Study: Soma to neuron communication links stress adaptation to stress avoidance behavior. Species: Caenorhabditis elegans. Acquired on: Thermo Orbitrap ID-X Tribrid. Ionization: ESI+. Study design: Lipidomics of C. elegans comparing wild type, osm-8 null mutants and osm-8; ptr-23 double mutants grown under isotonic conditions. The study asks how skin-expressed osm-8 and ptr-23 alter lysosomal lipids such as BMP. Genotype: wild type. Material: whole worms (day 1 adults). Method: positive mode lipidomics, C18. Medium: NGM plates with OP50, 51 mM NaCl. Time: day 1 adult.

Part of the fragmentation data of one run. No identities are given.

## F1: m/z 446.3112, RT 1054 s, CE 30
88.112 100
102.128 27
59.060 21
108.299 17
233.524 16
166.596 16
70.169 15

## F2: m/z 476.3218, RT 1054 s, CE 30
88.112 100
59.060 57
123.941 40
256.986 37
275.005 37
67.044 36
74.096 34
270.275 34
262.730 33

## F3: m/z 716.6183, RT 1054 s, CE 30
133.086 100
89.060 94
290.728 56
698.505 51
177.168 48
177.111 45

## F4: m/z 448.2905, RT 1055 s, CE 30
88.112 100
59.060 19
102.128 17
97.064 13

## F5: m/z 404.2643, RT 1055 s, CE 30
88.112 100
59.061 31
78.655 19
52.942 17
117.678 17

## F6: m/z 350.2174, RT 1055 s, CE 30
261.616 100
89.564 99
249.672 94
77.811 93
203.400 91
203.333 91

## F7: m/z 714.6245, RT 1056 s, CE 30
113.060 100
308.549 56
198.547 55
173.079 51
75.796 51
122.500 47
159.302 45

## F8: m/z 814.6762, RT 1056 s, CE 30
184.073 100
250.252 55
236.240 22
618.637 19

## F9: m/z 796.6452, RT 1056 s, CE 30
250.253 100
184.074 34
291.314 26
253.767 17

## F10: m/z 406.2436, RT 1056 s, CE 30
88.112 100
102.128 35
84.786 35
325.367 32

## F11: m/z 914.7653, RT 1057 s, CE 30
113.060 100
478.604 47
521.061 46
222.044 35
105.803 32

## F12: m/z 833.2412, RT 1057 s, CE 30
184.073 100
185.077 18
355.070 15
356.070 10
299.062 8
186.077 7
221.085 6
149.045 5
281.051 5
239.093 5
285.009 4
359.028 3
300.063 3
225.043 3
605.589 3
360.030 2
415.038 2
267.000 2

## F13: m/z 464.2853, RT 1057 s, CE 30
74.096 100
88.112 38
278.133 15
161.039 14

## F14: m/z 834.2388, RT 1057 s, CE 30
184.073 100
355.071 25
357.068 21
356.070 15
185.077 15
299.061 15
149.045 15
221.084 14
239.096 11
186.079 10
225.043 9
281.050 8
300.063 8
605.591 8
88.112 8
301.059 7
285.010 7
222.087 5
359.029 5
417.037 5
341.020 5
184.052 5

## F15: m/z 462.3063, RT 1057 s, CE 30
88.112 100
102.127 87
59.060 47
261.791 41
184.960 35
114.063 35
177.937 34
96.936 34

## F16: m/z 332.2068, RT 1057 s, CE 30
88.112 100
289.757 74
158.158 70
101.541 68
59.489 58

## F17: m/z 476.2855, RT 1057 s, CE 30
88.112 100
102.128 54
59.060 52
259.962 33
387.754 29

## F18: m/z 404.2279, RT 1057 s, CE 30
88.112 100
55.113 23
118.948 20
298.025 20
78.611 19
77.794 19
51.700 19
62.214 18

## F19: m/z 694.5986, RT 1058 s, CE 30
309.134 100
322.241 85
227.270 84

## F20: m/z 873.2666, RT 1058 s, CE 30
731.601 100
690.386 45
101.518 38

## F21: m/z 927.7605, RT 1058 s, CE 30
139.742 100
363.508 97
196.432 95
144.011 95
126.679 93

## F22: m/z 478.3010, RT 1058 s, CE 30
88.112 100
115.076 3
73.312 3
170.269 3
374.454 3
135.693 3
134.480 3
361.646 3
69.221 3
63.727 2

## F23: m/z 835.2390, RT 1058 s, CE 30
184.073 100
185.078 19
149.045 16
355.074 13
221.084 12
358.068 11
359.031 10
457.217 9
414.800 9
725.920 9
232.973 9

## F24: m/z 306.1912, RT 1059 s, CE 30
144.104 100
73.699 98
83.643 93
244.420 91
56.868 87
51.450 87
283.475 87

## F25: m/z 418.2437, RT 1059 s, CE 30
88.112 100
74.096 57
59.060 45
83.989 34
416.080 34
416.153 33

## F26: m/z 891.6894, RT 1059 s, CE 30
891.688 100
184.074 14
831.666 12
813.839 10
460.175 10
714.948 10
620.522 10
743.207 9
551.526 8
550.922 8

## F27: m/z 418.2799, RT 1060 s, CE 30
88.112 100
59.060 70
74.096 44
167.112 39
102.128 37
131.153 31

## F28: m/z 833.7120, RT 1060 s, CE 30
184.073 100
185.077 20
186.078 7
355.074 6
88.112 6
420.104 4

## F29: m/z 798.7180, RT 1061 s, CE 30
250.253 100
88.112 100
618.618 12
238.254 9
268.264 9
251.256 8
184.074 7
250.284 6
780.675 5
749.691 4
651.893 4
622.454 4
343.295 3

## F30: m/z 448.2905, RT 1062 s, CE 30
88.112 100
59.060 16
65.874 12

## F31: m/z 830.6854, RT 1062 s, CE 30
184.073 100
250.252 4
251.256 3
172.060 3

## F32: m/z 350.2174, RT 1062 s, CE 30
83.400 100
142.384 92
76.294 90
122.393 88
54.850 88
117.824 85
138.503 79

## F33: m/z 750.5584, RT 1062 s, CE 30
88.112 100
250.774 3
89.677 3
667.960 3
82.304 3
82.505 3
121.566 3

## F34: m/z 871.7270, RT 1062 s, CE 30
565.581 100
301.316 82
277.989 81

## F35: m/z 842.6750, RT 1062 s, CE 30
184.074 100
740.238 42
305.151 39
165.857 35

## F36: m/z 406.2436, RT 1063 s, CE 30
88.112 100
135.832 51

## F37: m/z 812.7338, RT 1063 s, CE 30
250.253 100
251.256 83
102.127 42
632.631 22
252.262 19
649.606 11
631.628 11
239.258 10
634.640 9
184.074 9
92.900 9
120.967 9
574.105 8
164.008 8
370.661 8
269.269 8
524.482 8
510.928 7

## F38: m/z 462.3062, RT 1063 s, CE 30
88.112 100
102.128 46
152.503 20
128.808 20
166.682 19
97.457 19
79.200 19
389.677 19
53.158 19

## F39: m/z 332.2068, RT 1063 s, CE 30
88.112 100
70.471 67
168.285 66
316.435 61
328.685 60
201.405 59
143.374 59
67.045 59
209.349 58

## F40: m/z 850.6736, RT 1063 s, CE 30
850.673 100
709.612 3
184.073 2
425.400 2

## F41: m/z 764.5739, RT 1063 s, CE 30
102.128 100
623.589 8
316.360 7
90.946 6

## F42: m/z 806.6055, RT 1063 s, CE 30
184.073 100
185.077 15
774.580 13
565.886 9

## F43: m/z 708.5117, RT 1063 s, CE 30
551.329 100
495.263 80
607.393 78
663.454 33
439.211 16
88.113 16
552.341 15
378.254 12
434.360 11

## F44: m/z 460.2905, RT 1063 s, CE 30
88.112 100
119.086 90
159.066 85
383.315 62
102.128 32
60.060 32
448.968 32

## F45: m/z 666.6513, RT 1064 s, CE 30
381.300 100
250.254 74
88.112 36
420.330 27
255.794 26
238.255 26

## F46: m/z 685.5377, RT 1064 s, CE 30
685.547 100
81.070 78
95.086 69
109.101 67
423.734 63
91.055 63

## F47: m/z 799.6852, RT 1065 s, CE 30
88.112 100
184.073 89
250.254 86
251.255 30
763.117 29
602.600 26
257.998 25
313.667 25

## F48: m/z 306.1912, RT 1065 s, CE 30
75.419 100
74.457 99
100.641 99
178.827 89
51.969 86
287.617 85
87.651 82

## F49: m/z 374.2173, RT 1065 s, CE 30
88.112 100
74.096 39
333.145 33
63.014 29
187.231 29
127.837 26
280.350 26

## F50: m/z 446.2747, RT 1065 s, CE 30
88.112 100
102.128 32
89.949 27
53.380 26
122.814 25
57.599 24
76.722 23
56.449 21
61.782 20

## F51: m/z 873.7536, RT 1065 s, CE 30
184.073 100
637.625 81
250.253 78
379.954 67

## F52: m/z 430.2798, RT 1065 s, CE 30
88.112 100
122.773 25
68.995 25
69.911 24
53.318 21

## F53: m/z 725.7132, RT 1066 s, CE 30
88.112 100
118.122 53
80.969 4
83.948 4

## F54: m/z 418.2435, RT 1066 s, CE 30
88.112 100
59.060 44
371.958 36
208.162 36
111.049 36

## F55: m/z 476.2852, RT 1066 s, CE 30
88.112 100
59.060 71
74.096 39
102.127 39
376.687 37
61.885 35

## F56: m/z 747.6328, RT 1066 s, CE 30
606.593 100
89.060 78
212.093 52
238.111 50

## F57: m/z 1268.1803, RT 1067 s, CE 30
630.580 100
660.590 89
631.583 12
661.589 11
660.447 3

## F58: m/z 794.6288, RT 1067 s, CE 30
132.138 100
475.384 66
184.073 63
513.924 62
424.405 60

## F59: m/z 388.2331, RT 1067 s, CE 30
88.112 100
102.128 18
187.032 17
185.547 15

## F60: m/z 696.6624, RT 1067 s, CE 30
88.112 100
89.115 11
250.253 4
268.265 3
678.639 3

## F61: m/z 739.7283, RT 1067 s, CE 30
102.127 100
132.139 31
657.548 18
135.438 10
121.460 10
155.285 10
90.715 10

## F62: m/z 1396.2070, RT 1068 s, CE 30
647.599 100
575.179 74
221.856 73
665.275 71
1134.640 68
318.115 60

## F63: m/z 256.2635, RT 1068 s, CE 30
256.263 100
122.364 15
109.249 13
248.264 11
168.323 11
60.657 10
